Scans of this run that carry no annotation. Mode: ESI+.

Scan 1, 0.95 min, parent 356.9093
- 0-10%: 221.9390	238.9465
- 10-40%: 288.9229
- 40-100%: 90.9776	220.9354

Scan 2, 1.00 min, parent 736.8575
- 0-10%: 277.0908	365.1073	385.0157	403.0273	499.0088	520.9904	566.8892	645.1513	656.9633	703.0775
- 10-40%: 362.9295	364.0376	430.9155	431.0218	439.1438	453.0044	588.9786	623.1824
- 40-100%: 158.9650	226.9525	363.0347	601.1983

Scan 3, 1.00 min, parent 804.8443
- 0-10%: 385.0182	403.0292	440.1501	542.9825	645.1695	656.9714	713.1509
- 10-40%: 158.9648	277.0907	362.9284	364.0391	430.9171	431.0243	439.1433	453.0045	520.9948	588.9775	623.1822	703.0885
- 40-100%: 226.9524	363.0347	601.1965

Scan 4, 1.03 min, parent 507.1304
- 0-10%: 85.0296	90.0557	90.0922	115.0376	164.9859	188.0358	206.9965	278.0950	299.0592	309.0282	363.0356	375.0284	461.1172
- 10-40%: 277.0905	440.1469
- 40-100%: 439.1442

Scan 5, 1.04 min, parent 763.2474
- 0-10%: 270.9862	277.0905	347.0978	365.1054	366.1103	420.9936	423.1476	440.1503	509.0901	509.1531	601.1971	602.2025	703.0797	704.0844	705.0787	706.0817
- 10-40%: 364.0379	365.0337	439.1445
- 40-100%: 363.0346	763.2509

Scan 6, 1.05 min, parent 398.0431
- 0-10%: 143.0020	144.0660	144.9818	149.0130	161.0129	162.9922	182.9979	187.0292	191.0234	201.0079	217.0399	240.9697	296.9965	358.0211	363.0216	376.0319	381.0327
- 10-40%: 264.9702	300.9915
- 40-100%: 282.9807	357.0177	375.0286

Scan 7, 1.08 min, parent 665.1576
- 0-10%: 149.0217	185.0434	203.0540	212.9840	278.0946	342.0558	347.0598	348.0999	363.0334	365.1066	411.0589	440.1442	504.1100	665.1547
- 10-40%: 230.9942	249.0052	439.1443
- 40-100%: 115.0375	277.0906	341.0529	347.0965	503.1063

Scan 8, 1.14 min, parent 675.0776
- 0-10%: 138.0541	182.9959	191.0216	201.0065	217.0379	264.9705	296.9965	339.0067	341.0399	358.0202	359.0506	363.0336	376.0312	433.0884	449.0648	547.0123	565.0230	583.0348
- 10-40%: 282.9802	300.9910
- 40-100%: 357.0172	375.0280

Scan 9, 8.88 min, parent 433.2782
- 0-10%: 57.0707	59.0499	67.0549	81.0704	83.0860	93.0700	95.0857	97.0650	99.0442	107.0855	109.1013	121.1009	123.0804	125.0959	135.1165	138.0491	279.2302	416.2746	433.2800
- 10-40%: 136.0614	415.2687
- 40-100%: 137.0454

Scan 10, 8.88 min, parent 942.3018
- 0-10%: 69.0341	85.0288	99.0444	103.0392	110.0318	111.0442	115.0386	128.0421	145.0492	157.0489	211.0592	289.0918	331.1016	617.4556
- 10-40%: 81.0339	97.0286	139.0385	169.0490	187.0595	229.0698
- 40-100%: 109.0285	127.0388

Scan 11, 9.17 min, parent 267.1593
- 0-10%: 69.0710	93.0709	133.1020	135.1171	137.0970	147.1176	209.1178	222.1859
- 10-40%: 81.0709	95.0501	95.0864	107.0864	109.0657	109.1021	119.0865	121.1021	123.0812	193.0869
- 40-100%: 103.0399	165.1281	249.1493	267.1592

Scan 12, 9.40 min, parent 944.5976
- 0-10%: 71.0856	73.0284	81.0698	83.0854	85.0284	85.1010	91.0388	95.0853	97.0282	109.1008	311.2603	364.2514	602.4824	783.5511
- 10-40%: 290.2136	308.2243	313.2761	382.2616	621.4966	782.5469
- 40-100%: 620.4933	944.6036

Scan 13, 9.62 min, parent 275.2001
- 10-40%: 67.0552	69.0708	79.0552	81.0709	91.0550	93.0707	95.0863	107.0862	109.1018	119.0860	121.1016	123.0810	131.0861	137.0963	145.1015	147.1172	159.1173	173.1172	257.1905
- 40-100%: 105.0705	133.1016	275.2007

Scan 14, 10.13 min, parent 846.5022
- 0-10%: 67.0555	69.0710	71.0867	81.0710	83.0866	85.1022	95.0865	97.1022	109.1023	119.0863	291.2186	314.2775	364.2497	383.2641	590.2675	846.5094
- 10-40%: 308.2233	313.2750	382.2604	621.4943
- 40-100%: 290.2127	620.4912

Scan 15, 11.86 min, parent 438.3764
- 0-10%: 57.0707	69.0706	71.0862	83.0861	85.1018	90.0635	95.0860	97.0652	107.0705	109.1014	121.1012	123.0804	123.1167	130.0862	134.0890	151.0963	195.1222	240.1518
- 10-40%: 177.1119
- 40-100%: 89.0602	133.0858	239.1483

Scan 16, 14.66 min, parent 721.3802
- 0-10%: 57.0709	71.0864	81.0709	83.0865	85.1018	95.0864	97.1024	109.1020	183.0997	239.1265	313.2750	314.2784	353.2684	465.1431	483.1517	579.2819	721.3799
- 10-40%: 59.0615	257.1366	496.3702
- 40-100%: 495.3669

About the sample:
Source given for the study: environmental samples
Study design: Interlaboratory comparison of LC-MS/MS analysis of marine dissolved organic matter (PPL solid-phase extracted) and algae extracts. Several labs analysed the same sample set: seawater DOM (M), algae extract (A) and algae-DOM mixtures (A5M, A15M, A45M).
Extract: PPL solid-phase extraction
Material: algae extract
Method: laboratory 12
Study: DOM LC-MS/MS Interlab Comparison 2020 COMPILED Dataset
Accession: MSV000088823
